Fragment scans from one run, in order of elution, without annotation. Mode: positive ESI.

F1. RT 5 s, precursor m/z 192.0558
above 25% of base peak at m/z 151.0292, 169.0397.
below 25% at m/z 87.0441, 87.0917, 105.9630, 107.9599, 123.9647, 128.0193, 149.0136, 151.9499, 152.0324, 153.0274, 167.0241, 170.9731, 171.0378, 177.0198, 179.0354, 192.0557.

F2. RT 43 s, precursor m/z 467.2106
above 25% of base peak at m/z 467.2098.
below 25% at m/z 56.0570, 57.0507, 70.0653, 96.9729, 137.0598, 189.8779, 373.7028.

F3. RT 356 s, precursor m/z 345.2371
above 25% of base peak at m/z 345.2375.
below 25% at m/z 89.0597, 90.9766, 119.0856.

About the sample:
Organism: Homo sapiens
Instrument: Q Exactive
Preparation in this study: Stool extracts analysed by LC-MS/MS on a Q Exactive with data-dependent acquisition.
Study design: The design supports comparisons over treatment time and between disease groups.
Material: feces
Time: week 6
Clinical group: Crohn's disease
Study: Untargeted Metabolomics Samples UCSD
Keywords: untargeted metabolomics, LCMS
